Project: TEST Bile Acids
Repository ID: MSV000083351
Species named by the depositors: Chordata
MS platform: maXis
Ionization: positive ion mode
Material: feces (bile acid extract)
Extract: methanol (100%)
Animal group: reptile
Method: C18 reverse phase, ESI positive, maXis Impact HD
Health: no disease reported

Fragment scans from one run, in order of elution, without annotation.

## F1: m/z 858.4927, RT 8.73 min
184.0728 : 100.0% | 268.0034 : 26.3% | 284.0013 : 11.0% | 798.5572 : 10.5% | 478.3276 : 10.0% | 185.0773 : 9.4% | 616.5084 : 8.2% | 284.9990 : 6.8% | 504.3125 : 6.5% | 505.3495 : 6.0% | 419.2507 : 5.9% | 855.6028 : 5.6% | 840.4968 : 5.5% | 262.0501 : 5.5% | 562.2650 : 5.3% | 432.1300 : 5.2% | 575.5161 : 5.1% | 591.5062 : 5.0%

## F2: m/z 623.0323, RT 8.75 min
540.0072 : 100.0% | 623.0317 : 96.7% | 477.9898 : 40.4% | 558.0176 : 33.8% | 475.9930 : 22.6% | 393.9712 : 19.0% | 455.9877 : 18.1% | 415.9721 : 12.7% | 413.9784 : 11.3% | 541.0103 : 11.1% | 331.9546 : 9.9% | 351.9604 : 8.7% | 289.9436 : 8.0% | 457.9828 : 6.4% | 373.9656 : 4.4% | 353.9568 : 4.2% | 287.9479 : 3.9% | 478.9855 : 3.7%

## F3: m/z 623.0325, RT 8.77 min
540.0065 : 100.0% | 623.0323 : 92.3% | 477.9900 : 41.3% | 558.0167 : 32.2% | 475.9940 : 23.8% | 393.9714 : 22.2% | 455.9866 : 18.0% | 413.9767 : 14.0% | 331.9538 : 12.4% | 415.9728 : 12.3% | 541.0081 : 11.8% | 351.9608 : 8.6% | 289.9441 : 6.0% | 353.9557 : 5.2% | 373.9630 : 4.7% | 457.9855 : 4.7% | 290.9260 : 4.6% | 478.9897 : 4.3%

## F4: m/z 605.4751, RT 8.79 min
605.4730 : 100.0% | 603.4568 : 26.0% | 177.1265 : 20.4% | 602.5352 : 18.2% | 293.2038 : 10.4% | 603.5380 : 9.0% | 349.2378 : 7.1% | 217.2016 : 7.0% | 529.4809 : 6.5% | 184.0723 : 6.0% | 313.2794 : 5.9% | 263.1628 : 4.7% | 178.1348 : 4.4% | 282.2805 : 4.4% | 557.5190 : 4.2% | 121.1009 : 4.1%

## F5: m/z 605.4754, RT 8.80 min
605.4747 : 100.0% | 603.4501 : 14.6% | 349.2357 : 13.4% | 603.5250 : 13.0% | 313.2675 : 6.4% | 178.1297 : 6.2% | 98.0328 : 4.8% | 207.1045 : 4.6% | 601.5260 : 4.5% | 602.5237 : 4.5% | 123.0763 : 4.3% | 147.1163 : 4.3% | 184.0782 : 4.3% | 175.0728 : 4.2% | 219.1400 : 4.0% | 475.1879 : 3.9% | 293.2043 : 3.9% | 333.2455 : 3.9%

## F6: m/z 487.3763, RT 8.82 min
487.3757 : 100.0% | 455.3503 : 95.0% | 456.3525 : 39.3% | 457.3498 : 5.8% | 135.1163 : 3.5% | 183.0986 : 3.4%

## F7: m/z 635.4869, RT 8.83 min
635.4843 : 100.0% | 323.2178 : 16.8% | 379.2462 : 11.9% | 632.4824 : 6.8% | 633.4557 : 6.3% | 263.2387 : 4.1% | 324.2221 : 3.7% | 633.5474 : 3.4% | 380.2758 : 3.0% | 193.1299 : 2.9% | 140.0700 : 2.7% | 105.0784 : 2.7% | 325.2243 : 2.7% | 213.1282 : 2.6% | 341.2109 : 2.6% | 186.1246 : 2.6% | 380.2432 : 2.6% | 279.2307 : 2.4%

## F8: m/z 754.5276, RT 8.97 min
462.2681 : 100.0% | 337.2519 : 85.7% | 184.0746 : 33.6% | 463.2660 : 24.7% | 319.2429 : 21.0% | 126.0223 : 17.5% | 227.1446 : 15.5% | 338.2560 : 15.5% | 211.1500 : 10.3% | 209.1317 : 9.9% | 208.0685 : 9.1% | 213.1648 : 7.7% | 464.2690 : 7.6% | 352.1571 : 6.9% | 201.1664 : 6.7% | 199.1447 : 6.1% | 339.2548 : 5.1% | 185.1333 : 5.0%

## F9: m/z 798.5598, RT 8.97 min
184.0739 : 100.0% | 615.4929 : 17.3% | 739.4911 : 10.9% | 146.9821 : 8.4% | 616.4988 : 8.1% | 505.3160 : 7.3% | 798.5704 : 6.4% | 504.3161 : 5.2% | 740.4893 : 5.2% | 185.0788 : 3.8% | 542.2565 : 3.1% | 379.3004 : 3.0% | 380.3096 : 2.5% | 506.3228 : 2.5% | 617.5036 : 2.2%

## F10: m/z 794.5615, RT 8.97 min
184.0734 : 100.0% | 504.3139 : 60.9% | 505.3203 : 25.8% | 615.4941 : 19.2% | 379.3015 : 15.6% | 739.4861 : 12.8% | 506.3253 : 11.1% | 380.3090 : 8.5% | 185.0772 : 7.1% | 241.1952 : 6.7% | 146.9825 : 6.4% | 613.4768 : 6.4% | 215.1842 : 5.8% | 250.1117 : 5.5% | 396.2221 : 4.3% | 159.1162 : 3.8% | 542.2524 : 3.8% | 616.5094 : 3.7%

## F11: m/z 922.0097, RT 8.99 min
922.0124 : 100.0% | 184.0723 : 14.5% | 789.9940 : 2.4% | 355.0637 : 1.7% | 677.9858 : 1.6% | 299.0575 : 1.5% | 268.0084 : 1.5% | 173.1311 : 1.4% | 298.0392 : 1.4% | 464.2823 : 1.4% | 429.1026 : 1.3% | 604.2495 : 1.3% | 545.5536 : 1.3% | 560.1249 : 1.3% | 227.1232 : 1.3% | 453.9551 : 1.3% | 110.0545 : 1.2% | 756.4396 : 1.2%

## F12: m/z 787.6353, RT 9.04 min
405.3136 : 100.0% | 184.0736 : 49.0% | 406.3173 : 25.7% | 423.3242 : 20.3% | 424.3250 : 6.7% | 446.3415 : 4.9% | 407.3203 : 4.0% | 185.0770 : 3.7%

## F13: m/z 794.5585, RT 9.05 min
184.0733 : 100.0% | 502.2985 : 35.4% | 615.4990 : 25.7% | 377.2830 : 21.6% | 520.3105 : 17.8% | 395.2962 : 17.1% | 521.3148 : 14.6% | 504.3205 : 13.5% | 503.3061 : 13.3% | 462.2781 : 9.5% | 251.1759 : 9.5% | 337.2511 : 8.7% | 185.0757 : 8.4% | 739.4865 : 8.1% | 396.2954 : 7.3% | 737.4900 : 5.3% | 506.3260 : 5.1% | 505.3414 : 4.7%

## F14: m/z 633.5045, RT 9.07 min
633.5081 : 100.0% | 631.4898 : 19.0% | 321.2384 : 7.8% | 377.2643 : 5.6% | 349.2378 : 5.1% | 151.1086 : 3.5% | 322.2420 : 3.0% | 360.2891 : 2.8% | 313.2733 : 2.7% | 239.0950 : 2.7% | 294.2051 : 2.6% | 123.0386 : 2.6% | 135.1198 : 2.5% | 597.4562 : 2.4% | 252.2638 : 2.4% | 149.0253 : 2.4% | 373.1802 : 2.3% | 585.5364 : 2.3%

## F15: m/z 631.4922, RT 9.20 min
631.4899 : 100.0% | 319.2255 : 16.9% | 629.4848 : 10.2% | 375.2484 : 7.0% | 320.2325 : 6.8% | 313.2785 : 3.9% | 349.2317 : 3.5% | 402.2937 : 3.5% | 628.5123 : 2.5% | 318.2072 : 2.3% | 165.1646 : 2.0% | 377.2603 : 1.9% | 125.1305 : 1.7% | 135.1198 : 1.7% | 112.1202 : 1.7% | 153.1251 : 1.7% | 265.2595 : 1.7% | 335.2142 : 1.7%

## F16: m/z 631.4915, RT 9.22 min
631.4898 : 100.0% | 319.2267 : 39.6% | 629.4883 : 12.2% | 629.5647 : 8.5% | 320.2213 : 8.2% | 375.2579 : 6.9% | 264.2683 : 5.4% | 575.4885 : 5.0% | 349.2345 : 4.7% | 263.2419 : 4.3% | 436.3637 : 3.1% | 136.0878 : 3.0% | 351.2441 : 3.0% | 629.3745 : 2.8% | 305.1182 : 2.7% | 613.5458 : 2.7% | 149.1363 : 2.7% | 150.0949 : 2.7%

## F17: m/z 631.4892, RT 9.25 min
631.4948 : 100.0% | 319.2230 : 32.0% | 629.5585 : 30.1% | 629.4847 : 13.2% | 313.2742 : 12.7% | 264.2700 : 12.2% | 121.1039 : 11.3% | 107.0859 : 9.2% | 402.2790 : 7.5% | 320.2218 : 7.1% | 628.4476 : 7.1% | 629.3975 : 7.1% | 133.0959 : 6.6% | 149.1366 : 6.4% | 376.2576 : 5.9% | 165.0630 : 5.8% | 265.2705 : 5.8% | 375.2523 : 5.7%

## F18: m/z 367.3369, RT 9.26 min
367.3346 : 100.0% | 131.0823 : 82.5% | 109.1023 : 79.2% | 159.1183 : 79.2% | 95.0888 : 53.7% | 221.2250 : 52.6% | 133.1000 : 50.5% | 256.2660 : 50.0% | 247.2398 : 46.8% | 199.1471 : 45.8% | 145.0999 : 41.5% | 227.1942 : 40.4% | 117.1147 : 36.2%

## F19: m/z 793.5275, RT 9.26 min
184.0733 : 100.0% | 713.5712 : 71.5% | 714.5701 : 32.4% | 457.3285 : 25.2% | 458.3312 : 11.4% | 696.5554 : 11.0% | 504.3156 : 10.7% | 502.2966 : 10.6% | 695.5700 : 10.5% | 377.2766 : 9.3% | 520.3226 : 8.4% | 439.3176 : 7.9% | 396.2850 : 6.5% | 126.0222 : 6.4% | 677.5487 : 6.0% | 135.1160 : 5.9% | 133.1032 : 5.8% | 678.5543 : 5.8%

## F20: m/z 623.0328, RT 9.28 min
623.0329 : 100.0% | 540.0071 : 97.9% | 477.9899 : 37.1% | 558.0182 : 33.7% | 393.9698 : 22.0% | 475.9954 : 21.2% | 455.9880 : 19.1% | 415.9733 : 14.8% | 413.9794 : 13.8% | 541.0101 : 13.7% | 331.9544 : 10.8% | 351.9595 : 7.4% | 289.9419 : 6.5% | 457.9837 : 6.5% | 353.9564 : 5.4% | 478.9893 : 5.4% | 559.0206 : 5.1% | 373.9632 : 5.1%

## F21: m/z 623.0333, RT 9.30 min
623.0325 : 100.0% | 540.0065 : 99.0% | 477.9910 : 40.6% | 558.0162 : 34.2% | 475.9947 : 23.7% | 455.9873 : 21.5% | 393.9698 : 21.4% | 413.9763 : 14.6% | 415.9733 : 14.1% | 331.9534 : 11.5% | 541.0079 : 10.8% | 351.9612 : 8.5% | 289.9426 : 7.9% | 457.9847 : 6.2% | 290.9290 : 4.9% | 353.9561 : 4.9% | 287.9483 : 4.8% | 478.9886 : 4.6%

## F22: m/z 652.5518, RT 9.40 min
264.2684 : 100.0% | 265.2716 : 20.7% | 282.2785 : 13.4% | 252.2679 : 10.6% | 266.2721 : 3.9% | 378.2982 : 3.6% | 247.2415 : 3.1% | 278.2926 : 2.5% | 283.2838 : 2.2% | 184.0690 : 2.2% | 321.2381 : 2.1%

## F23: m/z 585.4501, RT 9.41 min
585.4498 : 100.0% | 583.4876 : 34.2% | 558.0164 : 30.5% | 583.4437 : 24.1% | 95.0901 : 10.5% | 264.2653 : 10.0% | 310.3066 : 9.7% | 280.2707 : 9.3% | 177.1327 : 8.4% | 277.2173 : 7.5% | 391.9852 : 7.4% | 281.1438 : 6.8% | 337.2675 : 6.6% | 538.0283 : 6.1% | 139.1122 : 5.9% | 571.4920 : 5.8% | 331.9467 : 5.7% | 530.4122 : 5.7%

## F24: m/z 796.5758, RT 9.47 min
504.3147 : 100.0% | 379.3011 : 30.6% | 505.3204 : 30.2% | 380.3016 : 10.7% | 241.1936 : 9.6% | 250.1130 : 8.8% | 126.0229 : 8.4% | 184.0753 : 7.6% | 506.3159 : 7.0% | 253.1967 : 6.5% | 227.1808 : 5.9% | 159.1183 : 5.4% | 145.1023 : 5.2% | 269.1931 : 4.5% | 199.1474 : 4.3% | 615.4929 : 4.2% | 271.2047 : 3.9% | 255.2069 : 3.8%

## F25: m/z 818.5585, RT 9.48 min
526.2958 : 100.0% | 148.0036 : 54.8% | 544.3062 : 50.2% | 527.3011 : 29.5% | 818.5542 : 27.7% | 562.3169 : 22.2% | 545.3116 : 14.4% | 800.5463 : 10.5% | 184.0758 : 8.9% | 528.2957 : 8.2% | 693.5487 : 7.9% | 505.3194 : 7.4% | 546.3066 : 7.1% | 563.3187 : 6.5% | 801.5467 : 6.0% | 506.3190 : 4.9% | 694.5474 : 4.3% | 504.3120 : 4.2%

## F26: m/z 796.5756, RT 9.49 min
504.3143 : 100.0% | 505.3170 : 29.7% | 379.2993 : 29.7% | 380.3031 : 10.6% | 250.1100 : 10.1% | 253.1960 : 9.7% | 145.1017 : 9.4% | 506.3141 : 8.5% | 126.0227 : 7.5% | 227.1776 : 5.7% | 255.2107 : 5.1% | 159.1163 : 4.3% | 241.1935 : 4.3% | 184.0744 : 3.8% | 213.1630 : 3.8% | 199.1495 : 2.7% | 269.1918 : 2.4% | 281.2289 : 2.4%

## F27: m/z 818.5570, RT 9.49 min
526.2971 : 100.0% | 148.0044 : 67.4% | 544.3067 : 47.3% | 527.3003 : 31.1% | 818.5608 : 30.7% | 562.3193 : 23.5% | 545.3088 : 17.5% | 800.5463 : 12.8% | 528.2991 : 8.9% | 693.5439 : 8.9% | 184.0727 : 8.1% | 801.5482 : 7.7% | 563.3210 : 6.3% | 505.3191 : 5.2% | 546.3109 : 4.7% | 694.5576 : 4.0% | 401.2881 : 3.3% | 564.3160 : 3.2%

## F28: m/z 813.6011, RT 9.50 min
504.3150 : 100.0% | 505.3181 : 30.1% | 184.0738 : 28.4% | 526.2998 : 20.4% | 379.2968 : 18.2% | 506.3162 : 10.7% | 253.1944 : 9.3% | 250.1158 : 8.6% | 148.0040 : 7.8% | 544.3046 : 7.5% | 562.3149 : 6.4% | 126.0206 : 5.8% | 380.3037 : 5.0% | 241.1914 : 4.9% | 431.2787 : 4.7% | 145.1031 : 4.6% | 159.1195 : 3.8% | 227.1773 : 3.8%

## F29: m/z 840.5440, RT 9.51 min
840.5416 : 100.0% | 584.3032 : 38.6% | 585.2997 : 17.5% | 586.3024 : 9.1% | 184.0749 : 7.7% | 504.3210 : 5.2% | 111.1172 : 2.9% | 228.1194 : 2.8% | 530.3214 : 2.8% | 246.0138 : 2.7% | 231.0794 : 2.6% | 600.3035 : 2.5%

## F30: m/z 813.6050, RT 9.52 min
504.3159 : 100.0% | 505.3167 : 31.6% | 379.2986 : 22.4% | 184.0752 : 19.8% | 526.2960 : 15.4% | 506.3161 : 8.0% | 250.1109 : 7.5% | 126.0223 : 6.8% | 544.3038 : 5.9% | 148.0060 : 5.6% | 159.1184 : 5.0% | 253.1979 : 4.5% | 269.1937 : 4.3% | 213.1636 : 4.3% | 760.5556 : 3.7% | 145.0992 : 3.4% | 227.1757 : 2.9% | 800.5364 : 2.8%
